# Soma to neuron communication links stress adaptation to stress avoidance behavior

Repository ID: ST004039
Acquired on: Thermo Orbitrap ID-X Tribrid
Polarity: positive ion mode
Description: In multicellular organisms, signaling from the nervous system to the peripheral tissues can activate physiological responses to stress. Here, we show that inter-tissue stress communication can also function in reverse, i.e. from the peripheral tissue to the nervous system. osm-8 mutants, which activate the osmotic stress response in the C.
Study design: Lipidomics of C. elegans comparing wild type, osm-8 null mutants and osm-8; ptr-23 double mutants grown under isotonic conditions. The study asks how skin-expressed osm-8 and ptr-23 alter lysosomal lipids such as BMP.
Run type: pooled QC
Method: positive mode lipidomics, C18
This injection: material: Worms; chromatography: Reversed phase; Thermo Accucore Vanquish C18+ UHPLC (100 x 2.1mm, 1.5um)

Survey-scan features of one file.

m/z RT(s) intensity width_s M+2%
456.4047 282 2.6e5 8 -
1009.1480 287 1.1e6 8 -
672.7668 287 1.1e6 8 -
818.5331 287 1.0e6 14 -
504.5760 287 3.2e5 5 -
457.2868 287 3.0e5 8 -
673.4358 287 2.7e5 8 -
635.4103 287 1.9e5 11 -
756.5173 287 1.7e5 35 -
846.8766 287 1.5e5 8 -
798.5281 288 1.1e6 14 -
800.5438 288 9.1e5 30 -
616.0500 288 7.6e5 6 -
780.5173 288 6.3e5 12 -
298.3105 288 5.5e5 6 -
462.5402 288 1.6e5 8 -
816.5750 290 6.0e5 21 -
676.9335 290 5.6e5 8 -
840.5164 290 3.6e5 14 -
1352.8602 290 3.2e5 6 52
1137.1823 290 2.0e5 12 -
758.7912 290 1.7e5 12 -
323.1464 290 1.7e5 47 -
380.2279 291 5.4e5 157 -
708.9533 291 4.3e5 8 -
341.1570 291 3.8e5 15 -
339.1414 291 2.9e5 17 -
449.3375 291 2.8e5 15 -
283.1151 291 2.5e5 11 -
762.5281 291 2.3e5 12 -
394.2435 291 2.1e5 160 -
441.2095 291 2.1e5 15 -
494.2959 291 2.1e5 166 -
466.2646 291 2.0e5 132 -
381.1884 291 2.0e5 18 -
425.2145 291 2.0e5 30 -
820.5120 291 1.8e5 12 -
376.1967 291 1.7e5 65 -
369.1519 291 1.7e5 6 -
343.1729 291 1.7e5 14 -
421.2547 291 1.6e5 18 -
413.1782 291 1.5e5 35 -
499.2512 291 1.5e5 21 -
345.1909 291 1.5e5 99 -
439.2301 291 1.5e5 21 -
427.2300 291 1.5e5 43 -
832.5698 293 9.8e5 12 10
362.2173 293 9.2e5 316 -
1183.7130 293 7.9e5 8 50
592.3597 293 7.4e5 8 -
436.2540 293 3.7e5 313 -
385.1833 293 3.2e5 17 -
397.1832 293 3.0e5 15 -
329.1570 293 3.0e5 18 -
357.1520 293 2.6e5 12 -
295.1151 293 2.6e5 17 -
383.1676 293 2.5e5 15 -
345.1519 293 2.3e5 12 -
459.2202 293 2.2e5 14 -
353.1570 293 2.2e5 17 -
443.2251 293 2.1e5 26 -
454.2646 293 2.0e5 32 -
455.2252 293 2.0e5 17 -
297.1308 293 2.0e5 12 -
367.1727 293 2.0e5 15 -
399.1990 293 1.9e5 23 -
431.1887 293 1.9e5 8 -
803.5425 293 1.8e5 17 -
369.1884 293 1.7e5 71 -
387.1990 293 1.6e5 15 -
483.2561 293 1.5e5 20 -
309.1307 293 1.5e5 36 -
411.1990 293 1.5e5 17 -
457.2409 293 1.4e5 47 -
521.2906 294 9.3e5 8 58
845.5521 294 2.8e5 38 -
360.2018 294 2.6e5 167 -
485.3138 294 2.5e5 6 -
789.5470 294 1.8e5 30 -
506.3323 294 1.8e5 169 -
327.1413 294 1.8e5 119 -
379.3182 296 1.5e6 8 -
279.3046 296 8.9e5 8 -
357.3363 296 8.6e5 8 -
402.3941 296 7.9e5 8 -
297.3152 296 4.2e5 8 -
339.3258 296 4.0e5 8 -
552.4024 296 3.3e5 6 -
413.3050 296 3.3e5 6 -
455.3342 296 2.5e5 6 -
417.2900 296 1.5e5 9 -
295.2995 297 8.1e5 6 -
862.5591 297 7.7e5 26 -
355.3207 297 3.4e5 6 -
400.3784 297 3.0e5 8 -
415.3419 297 1.7e5 6 -
311.1463 297 1.6e5 155 -
284.2947 299 7.3e5 8 -
360.2321 299 6.0e5 8 -
766.5010 299 1.6e5 9 -
366.3730 300 2.4e5 6 -
1087.1741 300 1.6e5 11 -
480.3447 302 5.6e5 8 -
412.4148 302 3.7e5 8 -
788.5437 304 3.6e5 29 -
458.3265 304 2.9e5 8 -
790.5229 304 2.2e5 14 -
770.5330 304 1.9e5 33 -
768.5173 304 1.6e5 50 -
334.2224 305 3.8e5 161 -
529.3442 305 2.4e5 6 -
510.3553 307 1.6e6 8 -
814.5592 307 1.5e6 24 -
432.3319 307 4.1e5 41 -
399.3256 307 2.0e5 6 -
482.3604 308 4.3e5 8 -
432.2955 308 3.0e5 147 -
824.5438 310 1.6e6 11 -
806.5334 310 6.4e5 9 -
776.5437 310 5.6e5 15 -
716.4009 311 9.1e5 9 12
744.4322 311 8.0e5 9 17
757.4273 311 3.0e5 9 -
823.2071 311 2.6e5 17 -
721.3564 311 1.8e5 8 -
355.2843 313 1.0e6 8 -
766.8249 313 6.6e5 8 -
1149.7339 313 5.8e5 8 -
844.5485 313 5.3e5 30 -
400.3421 313 4.4e5 9 -
377.2662 313 3.9e5 8 -
575.6216 313 3.6e5 8 -
617.9082 313 2.8e5 9 -
575.3706 313 2.7e5 11 -
868.5697 313 2.4e5 59 -
618.1587 313 2.0e5 18 -
1234.3075 313 1.6e5 15 -
512.3946 314 3.5e5 8 -
350.2173 316 4.6e5 160 -
386.2538 316 1.9e5 164 -
470.4203 316 1.8e5 8 -
772.4908 317 3.3e5 9 -
864.5743 317 2.7e5 41 -
748.4908 317 2.5e5 9 -
758.5327 317 2.4e5 37 -
368.4250 319 8.4e5 12 -
867.5574 319 1.5e5 9 -
332.2432 319 1.5e5 158 -
412.3785 320 9.3e5 6 -
772.5124 320 2.8e5 20 -
782.5329 322 3.4e5 35 -
824.5222 322 3.0e5 6 -
359.3156 322 2.9e5 6 -
819.5236 322 2.4e5 6 -
416.2643 322 1.6e5 166 -
444.2955 323 1.7e5 164 -
575.6212 325 3.1e5 8 -
575.8721 325 2.7e5 8 -
1151.2386 325 2.5e5 6 -
1065.1602 326 6.6e5 8 -
794.5328 326 3.3e5 14 -
746.4966 326 1.9e5 6 -
533.0839 326 1.7e5 6 -
427.2699 326 1.5e5 14 -
279.1590 328 1.4e6 65 -
478.3890 328 1.0e6 49 -
379.2818 328 9.2e5 9 -
402.3577 328 6.7e5 9 -
588.4469 328 5.1e5 8 -
710.4430 328 4.5e5 8 -
796.5486 328 4.2e5 44 -
492.4046 328 2.6e5 47 -
464.3733 328 2.2e5 46 -
593.4022 328 2.1e5 8 -
450.3576 328 1.8e5 55 -
261.1485 328 1.7e5 59 -
820.5485 329 1.7e6 11 -
616.4779 329 1.7e5 8 -
830.5905 329 1.6e5 35 -
344.2431 329 1.5e5 163 -
786.5068 331 5.4e5 9 -
383.3308 331 2.8e5 11 -
846.5857 331 2.3e5 18 -
820.4907 331 1.8e5 8 -
756.5023 332 2.7e5 8 -
416.3006 334 1.5e5 157 -
832.5119 335 5.0e5 6 -
393.2975 337 1.2e6 8 -
259.1903 337 6.8e5 9 -
642.4646 337 5.9e5 8 -
388.3421 337 3.7e5 8 -
786.5646 337 2.8e5 14 -
458.4202 337 2.7e5 9 -
414.3578 337 2.0e5 9 -
798.5280 338 6.4e5 11 -
364.2330 338 6.2e5 161 -
836.5430 338 6.2e5 12 -
404.2642 338 4.6e5 158 -
818.5235 338 3.5e5 9 -
464.2853 338 3.4e5 151 -
370.3315 338 2.9e5 6 -
702.2133 338 2.0e5 9 -
466.3010 338 1.8e5 143 -
851.0439 338 1.6e5 8 -
666.3686 338 1.5e5 6 -
392.2644 340 3.5e5 160 -
402.2486 340 2.7e5 316 -
446.2748 340 2.5e5 163 -
736.4911 340 2.0e5 12 -
770.4968 340 1.8e5 6 -
733.9492 341 4.5e5 9 -
378.2486 341 2.1e5 163 -
1466.8910 341 1.9e5 12 83
490.3010 341 1.8e5 138 -
366.2486 341 1.6e5 166 -
863.5617 341 1.5e5 12 -
796.4888 343 1.9e5 11 -
524.3709 345 7.4e5 8 -
784.5487 345 6.6e5 12 -
352.2330 345 3.6e5 147 -
796.5122 345 3.0e5 11 -
415.3569 345 2.8e5 8 -
460.4149 345 1.8e5 8 -
780.5171 346 3.4e5 9 -
778.5016 346 2.1e5 9 -
840.5750 348 8.1e5 14 -
338.3418 348 4.9e5 11 -
679.5618 348 4.4e5 8 -
818.5332 348 2.6e5 8 -
584.4522 348 1.8e5 6 -
376.2693 348 1.6e5 154 -
808.5487 349 5.4e5 12 -
826.5596 349 5.1e5 20 -
536.4097 349 2.2e5 6 -
294.1911 349 2.0e5 161 -
390.2850 349 1.5e5 157 -
473.3179 351 9.8e5 9 -
518.3761 351 7.0e5 8 -
560.4229 351 6.3e5 8 -
390.2486 351 4.7e5 163 -
760.5125 351 2.3e5 9 89
870.5487 351 2.3e5 11 -
574.4388 351 2.2e5 8 -
290.1962 351 2.2e5 164 -
531.3714 351 2.2e5 8 -
318.2275 351 1.9e5 163 -
490.3456 351 1.9e5 6 -
816.4809 352 6.2e5 6 -
824.5224 352 5.5e5 9 -
448.2904 352 4.0e5 157 -
426.4305 352 3.2e5 6 -
362.2537 352 1.5e5 189 -
724.4912 354 6.3e5 9 -
804.5753 354 3.5e5 18 -
790.5592 354 2.3e5 20 -
772.5488 354 2.0e5 26 -
462.3061 355 2.8e5 160 -
484.4360 355 2.6e5 11 -
430.4254 355 2.6e5 6 -
402.2850 355 1.7e5 161 -
917.5999 355 1.5e5 20 -
688.9535 355 1.5e5 23 -
861.2177 357 3.5e5 8 -
360.2381 357 3.0e5 161 -
646.4160 357 2.7e5 21 -
646.1652 357 2.2e5 8 -
446.3112 357 2.0e5 144 -
688.7025 357 1.9e5 12 -
834.5043 358 6.0e5 9 -
1291.8247 358 3.6e5 9 -
489.3129 358 2.7e5 6 -
846.5642 358 2.2e5 44 -
772.4910 360 1.6e6 6 -
863.5615 360 2.0e5 9 -
828.5752 361 4.2e5 23 -
804.4686 361 2.6e5 9 73
410.3993 363 9.4e5 6 -
788.5807 363 2.6e5 11 -
476.3294 364 5.7e5 8 -
504.3608 364 4.6e5 8 -
459.3023 364 3.8e5 8 -
546.4076 364 2.7e5 6 -
517.3555 364 1.8e5 6 -
858.5751 366 6.8e5 8 -
712.4911 366 3.3e5 11 -
784.5132 366 2.3e5 8 -
792.5380 366 1.6e5 14 -
776.5432 366 1.6e5 9 -
798.5644 367 9.9e5 12 -
824.5434 367 7.5e5 9 -
326.3417 367 3.3e5 8 -
766.5019 369 2.3e5 12 -
760.5487 370 3.7e5 9 -
826.5947 370 1.6e5 9 -
1291.3230 372 4.0e5 8 -
861.2176 372 2.4e5 9 -
662.4754 372 1.5e5 8 -
478.3010 373 2.5e5 146 -
480.2802 373 2.2e5 23 -
482.2959 373 1.7e5 84 -
304.2118 373 1.5e5 161 -
822.5642 375 8.4e5 14 -
1206.7497 375 6.3e5 6 -
420.2592 375 5.1e5 167 -
774.5280 375 3.3e5 9 -
804.8353 375 3.0e5 8 -
604.3808 375 2.4e5 6 -
404.2279 375 2.3e5 313 -
819.5941 375 2.2e5 18 -
353.1571 375 2.0e5 15 -
368.2279 375 1.8e5 21 -
455.2252 375 1.8e5 18 -
424.2541 375 1.8e5 116 -
403.1938 375 1.6e5 20 -
510.2908 375 1.5e5 111 -
413.1781 375 1.5e5 11 -
459.2201 375 1.5e5 17 -
372.2381 375 1.5e5 163 -
845.5509 375 1.5e5 14 -
442.4254 376 6.0e5 8 -
419.3495 376 5.6e5 8 -
319.3359 376 3.7e5 8 -
786.5646 376 3.6e5 35 -
806.5323 376 3.0e5 9 -
824.5226 376 2.8e5 8 -
960.1120 376 2.8e5 9 -
810.5045 376 2.7e5 12 -
345.1519 376 2.2e5 11 -
874.5564 376 2.2e5 8 -
415.1939 376 2.2e5 11 -
357.1520 376 2.1e5 12 -
399.1990 376 1.9e5 21 -
364.1967 376 1.7e5 167 -
431.1886 376 1.5e5 11 -
483.2560 376 1.4e5 18 -
852.5746 378 1.2e6 9 19
834.5640 378 6.1e5 9 -
383.3308 378 4.3e5 9 -
306.1911 378 3.7e5 161 -
824.5792 378 2.9e5 12 -
786.5064 378 2.0e5 9 -
450.3061 378 1.8e5 186 -
518.3321 378 1.5e5 144 -
818.5908 379 4.9e5 18 -
438.2697 379 2.3e5 141 -
406.2435 381 5.7e5 164 -
408.2591 381 5.0e5 161 -
348.2380 381 3.0e5 161 -
422.2748 381 2.4e5 160 -
406.2798 381 2.1e5 143 -
748.4907 383 2.4e5 8 -
504.3165 383 1.7e5 157 -
336.2381 383 1.6e5 116 -
738.5069 384 1.7e6 12 10
488.3945 384 4.0e5 14 -
465.3183 384 2.6e5 15 -
430.2798 384 1.8e5 129 -
700.4911 384 1.7e5 27 -
460.3632 386 1.3e6 43 5
419.3154 386 3.1e5 41 -
818.4965 386 2.0e5 8 -
758.4753 387 6.9e5 6 -
486.4516 387 5.6e5 8 -
798.5043 387 5.5e5 11 -
312.3260 387 3.9e5 8 -
842.5902 387 3.5e5 12 -
802.5957 387 2.3e5 12 -
756.5175 387 1.9e5 20 -
411.3831 387 1.6e5 6 -
812.5435 389 2.8e5 12 -
538.3866 390 3.5e5 9 -
814.5601 390 2.4e5 15 -
838.5323 392 4.6e5 12 -
688.4910 392 2.9e5 14 -
385.3310 392 2.2e5 11 -
838.5582 393 1.3e6 9 -
864.4940 393 4.5e5 15 -
826.4571 393 3.3e5 11 -
338.3415 393 3.2e5 8 -
849.0220 393 3.2e5 8 -
826.6334 393 2.8e5 8 -
826.5778 395 1.7e6 11 -
1250.2936 395 5.4e5 9 -
837.5285 395 4.7e5 15 -
774.5061 395 2.9e5 15 -
927.6576 395 2.8e5 11 -
913.6425 395 2.6e5 14 -
943.6531 395 2.2e5 14 -
827.1766 395 2.0e5 9 -
432.7461 395 2.0e5 11 -
383.3882 396 1.1e6 9 -
365.3778 396 1.5e5 6 -
826.4712 398 5.6e5 12 -
1261.7864 398 2.3e5 12 -
854.5898 399 3.9e5 9 -
876.5387 399 2.4e5 11 -
810.5287 399 2.0e5 6 -
914.6470 399 1.6e5 15 -
930.5240 399 1.5e5 5 -
810.5636 401 3.0e5 18 -
